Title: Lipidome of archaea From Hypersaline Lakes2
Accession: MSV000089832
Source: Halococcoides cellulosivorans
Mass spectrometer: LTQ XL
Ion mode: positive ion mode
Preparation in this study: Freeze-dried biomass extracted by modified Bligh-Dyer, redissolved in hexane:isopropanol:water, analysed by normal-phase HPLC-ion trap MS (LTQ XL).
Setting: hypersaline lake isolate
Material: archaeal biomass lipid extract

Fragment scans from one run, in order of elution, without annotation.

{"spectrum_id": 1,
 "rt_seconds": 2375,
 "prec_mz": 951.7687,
 "data": [[217.103, 99], [231.152, 180], [249.155, 1000], [337.323, 45], [505.605, 39], [519.473, 40], [529.379, 231], [571.339, 62], [583.429, 56], [585.436, 194], [603.435, 191], [641.473, 43], [653.512, 191], [655.456, 373], [656.499, 119], [671.506, 90], [673.411, 260], [674.571, 70]]}

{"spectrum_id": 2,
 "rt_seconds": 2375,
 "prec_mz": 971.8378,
 "data": [[231.129, 42], [249.153, 336], [937.820, 436], [938.825, 297], [939.803, 353], [940.848, 45], [951.769, 1000], [952.903, 766], [953.724, 623], [954.763, 102]]}

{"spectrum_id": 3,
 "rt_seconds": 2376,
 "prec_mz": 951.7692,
 "data": [[216.982, 52], [231.139, 179], [249.006, 1000], [250.104, 37], [305.087, 46], [338.403, 45], [435.434, 53], [449.469, 77], [529.370, 177], [571.406, 62], [585.373, 196], [586.382, 63], [603.437, 232], [653.543, 124], [654.619, 57], [655.432, 111], [656.568, 69], [673.604, 126]]}

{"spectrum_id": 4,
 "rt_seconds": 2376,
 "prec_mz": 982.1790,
 "data": [[267.009, 203], [311.138, 114], [331.006, 153], [353.366, 95], [354.353, 148], [699.409, 97], [705.574, 128], [707.897, 84], [927.750, 1000], [928.840, 169], [944.587, 83], [945.628, 537], [961.901, 126], [962.823, 89], [963.731, 667], [964.647, 247], [965.584, 120], [979.856, 835]]}

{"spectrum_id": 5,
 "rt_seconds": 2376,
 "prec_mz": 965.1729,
 "data": [[249.011, 143], [603.527, 83], [621.551, 37], [691.568, 62], [933.680, 374], [945.648, 80], [947.668, 1000], [948.800, 68], [962.721, 85]]}

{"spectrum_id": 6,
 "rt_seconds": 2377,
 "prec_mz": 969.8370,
 "data": [[231.054, 35], [249.094, 264], [673.403, 32], [935.715, 145], [936.725, 83], [937.738, 454], [938.841, 93], [949.588, 305], [950.685, 222], [951.795, 1000], [952.838, 188]]}

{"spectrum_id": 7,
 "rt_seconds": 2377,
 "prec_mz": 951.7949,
 "data": [[217.060, 64], [231.061, 177], [249.033, 1000], [333.349, 49], [337.417, 62], [405.429, 148], [505.392, 51], [529.311, 161], [585.507, 211], [599.427, 57], [603.461, 146], [641.585, 43], [653.434, 119], [655.550, 313], [656.604, 111], [671.544, 84], [673.530, 214], [674.500, 64]]}

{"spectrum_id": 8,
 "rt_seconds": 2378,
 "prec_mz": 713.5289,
 "data": [[209.018, 253], [271.003, 738], [289.102, 83], [465.566, 56], [527.438, 1000], [528.544, 225], [545.487, 95], [559.507, 38], [601.540, 215], [602.580, 49], [681.541, 357], [682.573, 82], [695.547, 487], [696.634, 120], [711.465, 33]]}

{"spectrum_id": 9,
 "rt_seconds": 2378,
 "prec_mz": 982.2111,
 "data": [[330.846, 105], [661.510, 162], [675.687, 121], [724.402, 233], [767.923, 120], [827.084, 206], [901.527, 148], [927.657, 594], [928.863, 519], [945.795, 877], [946.571, 425], [952.854, 121], [961.445, 347], [962.457, 155], [963.710, 1000], [965.744, 635], [966.639, 202], [979.927, 490]]}

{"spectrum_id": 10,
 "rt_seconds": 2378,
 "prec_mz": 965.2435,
 "data": [[249.033, 160], [309.074, 35], [401.349, 33], [571.493, 34], [603.542, 83], [604.685, 31], [673.635, 82], [691.519, 89], [777.805, 44], [933.791, 369], [945.903, 48], [947.088, 135], [947.749, 1000], [948.708, 38], [962.725, 100]]}

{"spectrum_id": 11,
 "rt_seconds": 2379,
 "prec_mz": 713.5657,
 "data": [[209.084, 278], [271.060, 858], [289.145, 89], [465.539, 69], [527.502, 1000], [528.579, 286], [545.599, 67], [601.536, 231], [602.634, 68], [681.513, 406], [682.571, 69], [695.470, 568], [696.591, 118], [711.474, 53]]}

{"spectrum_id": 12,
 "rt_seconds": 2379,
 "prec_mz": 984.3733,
 "data": [[330.969, 47], [643.583, 1000], [691.463, 107], [692.494, 176], [711.542, 389], [713.608, 118], [718.059, 39], [947.862, 34], [965.681, 107], [966.761, 48]]}

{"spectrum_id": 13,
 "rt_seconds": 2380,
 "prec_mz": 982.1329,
 "data": [[285.812, 91], [311.336, 87], [330.998, 206], [663.811, 287], [715.581, 100], [733.341, 106], [839.894, 97], [841.682, 88], [927.754, 1000], [928.497, 165], [929.663, 298], [945.061, 249], [945.783, 510], [947.385, 274], [963.767, 749], [965.173, 437], [965.870, 177], [979.862, 518]]}

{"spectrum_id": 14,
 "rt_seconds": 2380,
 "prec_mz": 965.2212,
 "data": [[249.015, 100], [309.113, 36], [315.172, 30], [621.401, 44], [652.961, 31], [691.473, 53], [933.818, 364], [945.672, 89], [947.743, 1000], [948.591, 42], [962.946, 125]]}

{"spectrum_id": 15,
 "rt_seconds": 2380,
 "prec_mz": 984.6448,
 "data": [[330.925, 51], [643.494, 1000], [691.549, 145], [692.489, 206], [711.630, 507], [713.429, 129], [965.659, 59], [966.795, 50], [983.137, 44]]}

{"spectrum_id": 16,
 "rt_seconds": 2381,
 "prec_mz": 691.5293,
 "data": [[187.133, 239], [230.978, 35], [249.074, 203], [505.478, 81], [641.476, 54], [655.608, 173], [656.617, 35], [659.385, 226], [660.482, 40], [673.510, 1000], [674.531, 148]]}

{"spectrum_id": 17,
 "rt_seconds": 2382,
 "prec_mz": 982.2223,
 "data": [[331.118, 224], [638.814, 187], [643.629, 234], [705.544, 370], [723.592, 262], [729.690, 382], [815.657, 251], [844.059, 223], [881.999, 213], [927.743, 908], [928.711, 215], [929.673, 215], [945.738, 711], [963.741, 665], [964.816, 275], [965.782, 1000], [966.781, 484], [979.619, 715]]}

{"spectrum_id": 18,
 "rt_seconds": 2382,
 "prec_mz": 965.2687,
 "data": [[249.163, 172], [311.140, 40], [603.461, 48], [621.289, 49], [673.658, 76], [691.569, 113], [933.749, 362], [945.646, 90], [947.664, 1000], [962.781, 193], [963.686, 50]]}

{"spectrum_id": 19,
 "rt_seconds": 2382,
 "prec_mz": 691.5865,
 "data": [[187.039, 229], [249.054, 226], [505.554, 74], [641.459, 49], [655.534, 154], [656.622, 37], [659.390, 255], [660.479, 52], [673.409, 1000], [674.488, 221]]}

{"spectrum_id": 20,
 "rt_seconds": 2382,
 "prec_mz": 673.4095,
 "data": [[169.139, 44], [249.011, 55], [505.477, 143], [641.443, 195], [655.460, 1000], [656.513, 150]]}

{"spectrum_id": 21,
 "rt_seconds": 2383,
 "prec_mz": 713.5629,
 "data": [[209.168, 277], [271.155, 843], [289.080, 92], [527.513, 1000], [528.542, 205], [545.536, 59], [601.480, 229], [602.594, 70], [681.456, 380], [682.462, 84], [695.486, 642], [696.608, 163], [711.554, 37]]}

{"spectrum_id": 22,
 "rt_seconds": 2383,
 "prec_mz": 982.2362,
 "data": [[267.098, 264], [309.262, 437], [363.080, 175], [549.750, 224], [594.670, 209], [617.289, 219], [637.681, 181], [705.689, 219], [709.466, 207], [713.468, 479], [927.763, 987], [929.580, 256], [947.237, 732], [951.704, 343], [963.777, 219], [965.700, 1000], [979.717, 980], [980.576, 383]]}

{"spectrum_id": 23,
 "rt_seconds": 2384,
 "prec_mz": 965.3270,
 "data": [[249.150, 163], [308.945, 41], [603.490, 38], [673.369, 38], [691.458, 78], [777.965, 33], [933.676, 328], [947.691, 1000], [948.596, 48], [962.846, 57]]}

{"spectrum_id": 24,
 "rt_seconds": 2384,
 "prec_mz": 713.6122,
 "data": [[209.072, 274], [271.111, 740], [289.004, 83], [465.527, 68], [527.512, 1000], [528.630, 265], [545.569, 55], [559.540, 33], [601.552, 209], [602.618, 59], [681.553, 330], [682.472, 107], [695.481, 592], [696.424, 148], [711.617, 31]]}

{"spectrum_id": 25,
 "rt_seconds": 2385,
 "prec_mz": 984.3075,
 "data": [[331.034, 32], [643.507, 1000], [691.470, 314], [692.561, 192], [709.530, 89], [711.572, 311], [713.618, 96], [929.686, 51], [965.586, 215], [966.558, 45]]}

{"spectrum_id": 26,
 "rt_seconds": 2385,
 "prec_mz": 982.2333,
 "data": [[331.109, 120], [363.125, 85], [419.265, 94], [586.141, 68], [625.633, 114], [705.700, 63], [723.436, 82], [827.488, 61], [886.739, 201], [924.659, 105], [927.710, 407], [945.703, 575], [947.081, 179], [951.944, 66], [963.891, 241], [964.909, 144], [965.870, 785], [979.973, 1000]]}

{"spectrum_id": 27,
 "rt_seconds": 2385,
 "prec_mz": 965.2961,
 "data": [[249.050, 190], [603.376, 62], [621.282, 35], [673.419, 52], [691.165, 45], [797.887, 46], [933.727, 518], [945.571, 96], [947.750, 1000], [962.862, 115], [963.698, 46]]}

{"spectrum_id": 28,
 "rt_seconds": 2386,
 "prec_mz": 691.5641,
 "data": [[187.091, 212], [249.027, 231], [505.415, 86], [641.462, 55], [655.452, 160], [656.466, 37], [659.477, 237], [660.395, 43], [673.433, 1000], [674.370, 188]]}

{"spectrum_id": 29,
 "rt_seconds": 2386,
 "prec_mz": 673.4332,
 "data": [[169.040, 31], [249.096, 66], [505.443, 121], [641.460, 184], [655.532, 1000], [656.578, 146]]}

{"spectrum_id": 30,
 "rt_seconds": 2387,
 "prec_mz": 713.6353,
 "data": [[209.111, 224], [270.961, 827], [289.037, 79], [363.126, 40], [465.503, 80], [527.481, 1000], [528.568, 193], [545.565, 89], [601.624, 236], [602.562, 71], [681.455, 341], [682.608, 82], [695.569, 538], [696.559, 165], [711.539, 47]]}

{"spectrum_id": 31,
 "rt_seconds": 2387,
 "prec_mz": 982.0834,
 "data": [[331.112, 245], [607.821, 250], [619.609, 398], [676.980, 405], [697.415, 206], [699.065, 198], [701.010, 398], [889.695, 178], [927.671, 761], [928.956, 743], [929.944, 245], [945.689, 275], [948.213, 760], [963.119, 1000], [963.864, 774], [965.723, 560], [979.669, 738], [980.530, 315]]}

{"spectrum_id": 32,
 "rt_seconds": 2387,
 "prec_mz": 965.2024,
 "data": [[231.219, 41], [249.028, 185], [308.936, 48], [311.069, 97], [621.613, 72], [671.455, 47], [673.575, 51], [689.569, 33], [691.444, 85], [777.691, 51], [794.879, 48], [902.792, 30], [931.752, 38], [933.762, 481], [945.827, 119], [947.728, 1000], [962.771, 232]]}

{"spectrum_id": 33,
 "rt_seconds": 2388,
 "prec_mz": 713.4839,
 "data": [[209.089, 254], [270.964, 810], [289.148, 90], [363.154, 34], [527.497, 1000], [528.531, 274], [545.523, 82], [601.569, 255], [602.602, 67], [681.481, 368], [682.543, 141], [695.470, 602], [696.592, 145], [711.563, 53]]}

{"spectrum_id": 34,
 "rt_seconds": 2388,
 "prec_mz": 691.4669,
 "data": [[187.145, 219], [249.084, 209], [505.537, 84], [641.428, 40], [655.523, 164], [656.520, 36], [659.451, 234], [660.489, 35], [673.426, 1000], [674.436, 161]]}

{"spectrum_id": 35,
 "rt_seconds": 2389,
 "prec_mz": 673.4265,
 "data": [[169.108, 43], [249.137, 64], [505.490, 155], [641.532, 190], [655.437, 1000], [656.534, 150]]}

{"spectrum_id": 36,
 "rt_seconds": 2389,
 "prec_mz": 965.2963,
 "data": [[231.052, 47], [249.122, 134], [309.079, 40], [310.987, 61], [603.376, 42], [655.559, 36], [673.605, 69], [691.528, 57], [777.594, 34], [794.705, 53], [931.467, 46], [933.792, 534], [945.680, 85], [947.784, 1000], [962.863, 158], [963.755, 99]]}

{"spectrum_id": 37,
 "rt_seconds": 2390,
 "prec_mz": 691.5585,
 "data": [[187.124, 190], [231.107, 32], [249.006, 231], [505.345, 77], [641.458, 51], [655.510, 155], [656.647, 38], [659.376, 222], [660.483, 47], [673.425, 1000], [674.493, 191]]}

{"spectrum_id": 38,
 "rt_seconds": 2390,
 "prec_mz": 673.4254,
 "data": [[169.103, 43], [249.075, 52], [505.449, 113], [641.435, 170], [642.510, 32], [655.508, 1000], [656.660, 143]]}

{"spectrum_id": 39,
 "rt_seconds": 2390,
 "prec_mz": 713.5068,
 "data": [[177.086, 33], [209.078, 286], [270.998, 640], [289.133, 101], [465.511, 57], [527.454, 1000], [528.550, 234], [545.633, 81], [559.614, 31], [601.547, 197], [602.517, 53], [681.520, 349], [682.546, 103], [695.550, 562], [696.561, 134], [711.542, 83]]}

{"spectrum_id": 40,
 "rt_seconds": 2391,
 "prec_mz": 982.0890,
 "data": [[275.335, 130], [309.276, 157], [330.904, 530], [353.238, 195], [619.523, 283], [676.027, 187], [776.565, 245], [882.492, 119], [889.642, 144], [919.864, 114], [927.579, 258], [929.803, 89], [944.428, 152], [945.632, 705], [962.297, 331], [963.943, 526], [965.935, 862], [979.983, 1000]]}

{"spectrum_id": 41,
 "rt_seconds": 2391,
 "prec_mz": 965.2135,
 "data": [[249.185, 184], [309.096, 76], [310.963, 72], [603.635, 34], [621.404, 44], [671.530, 48], [673.445, 74], [691.501, 136], [777.874, 64], [794.921, 41], [933.656, 399], [945.053, 51], [945.856, 159], [947.733, 1000], [962.773, 135]]}

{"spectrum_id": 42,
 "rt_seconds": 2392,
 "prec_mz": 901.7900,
 "data": [[249.108, 209], [869.624, 433], [870.788, 184], [883.705, 1000], [884.773, 386]]}

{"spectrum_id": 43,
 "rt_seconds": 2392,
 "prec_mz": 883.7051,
 "data": [[217.019, 90], [230.995, 122], [249.035, 1000], [250.119, 31], [338.659, 63], [357.425, 45], [435.419, 43], [449.375, 68], [529.397, 785], [530.446, 109], [571.374, 59], [585.563, 468], [586.474, 101], [603.398, 198], [653.440, 53]]}

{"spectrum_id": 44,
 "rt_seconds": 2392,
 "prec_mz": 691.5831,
 "data": [[187.051, 215], [231.093, 30], [249.035, 248], [505.492, 77], [641.438, 54], [655.502, 159], [656.663, 35], [659.412, 217], [660.512, 50], [673.393, 1000], [674.379, 215]]}

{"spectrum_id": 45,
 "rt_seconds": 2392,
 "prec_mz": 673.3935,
 "data": [[169.097, 46], [249.023, 67], [505.464, 132], [641.489, 185], [655.452, 1000], [656.526, 142]]}

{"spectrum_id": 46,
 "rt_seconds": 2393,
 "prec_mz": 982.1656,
 "data": [[331.060, 242], [355.347, 203], [676.114, 240], [679.503, 354], [723.569, 229], [733.022, 178], [769.770, 164], [916.550, 300], [927.478, 744], [945.756, 189], [946.938, 428], [947.795, 177], [948.489, 171], [951.754, 235], [963.565, 563], [964.733, 245], [965.813, 1000], [979.741, 598]]}

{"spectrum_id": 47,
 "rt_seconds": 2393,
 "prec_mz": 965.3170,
 "data": [[249.154, 159], [311.105, 44], [603.415, 65], [621.428, 66], [673.598, 54], [691.464, 152], [777.647, 94], [931.731, 38], [932.961, 42], [933.748, 315], [945.771, 136], [947.734, 1000], [948.819, 37], [962.656, 107]]}

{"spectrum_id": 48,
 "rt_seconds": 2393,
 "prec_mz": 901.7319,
 "data": [[249.154, 199], [733.760, 33], [869.659, 420], [870.719, 183], [883.707, 1000], [884.672, 405]]}

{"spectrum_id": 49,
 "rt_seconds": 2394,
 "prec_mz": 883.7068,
 "data": [[217.182, 58], [231.104, 181], [249.084, 1000], [250.163, 46], [357.397, 105], [435.413, 32], [449.459, 83], [529.324, 905], [530.391, 106], [571.454, 61], [585.406, 589], [586.521, 162], [603.411, 186], [653.544, 37]]}

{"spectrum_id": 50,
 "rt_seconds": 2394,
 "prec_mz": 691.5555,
 "data": [[187.152, 207], [231.167, 33], [249.033, 222], [505.398, 70], [641.646, 45], [655.543, 150], [656.629, 36], [659.410, 219], [660.580, 43], [673.547, 1000], [674.530, 164]]}

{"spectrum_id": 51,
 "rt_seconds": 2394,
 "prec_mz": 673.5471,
 "data": [[169.084, 47], [249.137, 63], [505.497, 113], [641.427, 166], [655.478, 1000], [656.477, 139]]}

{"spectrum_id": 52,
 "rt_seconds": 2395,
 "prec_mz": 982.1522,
 "data": [[292.160, 155], [331.126, 381], [363.037, 78], [486.419, 82], [503.732, 76], [679.118, 129], [709.173, 107], [748.344, 165], [826.017, 129], [829.181, 75], [902.575, 104], [927.763, 140], [939.062, 76], [944.722, 105], [945.777, 486], [963.820, 655], [965.673, 148], [979.561, 1000]]}

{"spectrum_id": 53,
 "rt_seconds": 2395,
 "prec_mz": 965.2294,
 "data": [[231.123, 45], [249.074, 183], [309.160, 174], [310.940, 61], [603.505, 44], [621.497, 53], [671.468, 41], [673.585, 43], [689.600, 45], [691.557, 197], [777.851, 93], [778.892, 38], [932.978, 59], [933.720, 436], [945.598, 203], [946.973, 212], [947.789, 1000], [962.865, 351]]}

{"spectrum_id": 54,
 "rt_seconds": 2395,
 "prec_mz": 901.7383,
 "data": [[249.011, 215], [733.715, 36], [869.631, 440], [870.664, 173], [883.679, 1000], [884.740, 420]]}

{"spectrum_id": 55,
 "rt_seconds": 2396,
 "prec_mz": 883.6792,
 "data": [[217.125, 108], [231.018, 144], [249.083, 1000], [357.403, 44], [435.485, 104], [449.401, 91], [529.427, 854], [530.502, 120], [571.601, 84], [585.394, 623], [586.539, 153], [603.455, 220], [653.710, 42]]}

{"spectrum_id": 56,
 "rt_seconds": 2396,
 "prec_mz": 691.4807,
 "data": [[187.115, 223], [231.076, 32], [249.062, 230], [505.476, 88], [641.451, 55], [655.449, 159], [656.448, 33], [659.529, 255], [660.640, 33], [673.450, 1000], [674.490, 160]]}

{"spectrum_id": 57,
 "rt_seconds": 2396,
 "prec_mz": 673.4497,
 "data": [[169.081, 44], [249.035, 71], [505.449, 116], [641.510, 186], [655.507, 1000], [656.573, 133]]}

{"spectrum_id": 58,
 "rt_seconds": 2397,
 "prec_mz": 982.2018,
 "data": [[330.982, 473], [619.273, 371], [679.673, 329], [706.847, 542], [707.781, 252], [709.511, 636], [714.750, 622], [744.631, 242], [904.612, 437], [923.561, 208], [927.644, 801], [930.677, 218], [944.833, 245], [945.632, 377], [963.772, 717], [965.282, 596], [966.023, 625], [979.769, 1000]]}

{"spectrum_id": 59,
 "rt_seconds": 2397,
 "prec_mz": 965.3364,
 "data": [[249.142, 192], [309.190, 72], [311.053, 89], [603.497, 84], [621.496, 77], [671.508, 89], [691.490, 206], [699.751, 45], [777.760, 113], [778.708, 93], [931.605, 74], [933.708, 370], [945.811, 227], [947.059, 180], [947.744, 1000], [948.549, 43], [962.731, 169], [963.822, 119]]}

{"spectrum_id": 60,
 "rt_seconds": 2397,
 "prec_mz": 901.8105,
 "data": [[231.048, 33], [249.084, 225], [733.652, 35], [869.739, 461], [870.740, 182], [883.683, 1000], [884.664, 401]]}
